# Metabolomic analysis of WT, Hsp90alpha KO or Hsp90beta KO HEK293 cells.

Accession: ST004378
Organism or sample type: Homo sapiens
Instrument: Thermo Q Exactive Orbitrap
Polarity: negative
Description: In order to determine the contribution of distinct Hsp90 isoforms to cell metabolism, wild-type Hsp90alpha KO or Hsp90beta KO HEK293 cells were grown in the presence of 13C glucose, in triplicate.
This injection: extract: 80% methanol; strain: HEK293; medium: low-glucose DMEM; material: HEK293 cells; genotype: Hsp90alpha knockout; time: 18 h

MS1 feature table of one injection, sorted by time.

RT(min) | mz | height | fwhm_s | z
9.73 | 642.334 | 1.2e5 | 7 | -
9.73 | 228.039 | 1.1e5 | 24 | -
9.73 | 300.130 | 7.4e4 | 15 | -
9.73 | 167.046 | 6.6e4 | 53 | -
9.73 | 163.004 | 4.0e4 | 18 | -
9.75 | 380.190 | 3.4e5 | 8 | 1
9.75 | 375.154 | 2.4e5 | 12 | -
9.75 | 424.154 | 1.2e5 | 12 | -
9.75 | 773.411 | 9.3e4 | 6 | -
9.75 | 664.316 | 8.3e4 | 7 | -
9.75 | 290.088 | 7.7e4 | 13 | -
9.75 | 118.062 | 6.2e4 | 12 | -
9.75 | 390.148 | 5.4e4 | 11 | -
9.75 | 153.019 | 4.5e4 | 47 | -
9.75 | 190.999 | 4.3e4 | 10 | -
9.77 | 348.139 | 2.4e5 | 13 | -
9.77 | 154.055 | 2.2e5 | 12 | -
9.77 | 342.119 | 2.1e5 | 13 | 1
9.77 | 162.041 | 1.3e5 | 12 | -
9.77 | 132.030 | 1.2e5 | 23 | -
9.77 | 225.062 | 1.2e5 | 18 | -
9.77 | 273.120 | 1.2e5 | 14 | -
9.77 | 232.065 | 9.4e4 | 9 | -
9.77 | 110.072 | 7.6e4 | 12 | -
9.77 | 191.075 | 6.9e4 | 11 | -
9.77 | 154.028 | 6.8e4 | 13 | -
9.77 | 678.348 | 6.6e4 | 6 | -
9.77 | 165.050 | 6.5e4 | 6 | -
9.77 | 316.135 | 5.9e4 | 5 | -
9.77 | 104.429 | 4.0e4 | 7 | -
9.79 | 154.069 | 2.4e5 | 14 | -
9.79 | 406.125 | 1.3e5 | 12 | -
9.79 | 416.201 | 1.2e5 | 11 | -
9.79 | 285.131 | 1.2e5 | 11 | -
9.79 | 166.062 | 7.4e4 | 36 | -
9.79 | 310.135 | 6.9e4 | 12 | -
9.79 | 126.056 | 6.5e4 | 93 | -
9.79 | 411.164 | 6.5e4 | 8 | -
9.79 | 259.004 | 5.3e4 | 11 | -
9.79 | 830.655 | 4.7e4 | 8 | -
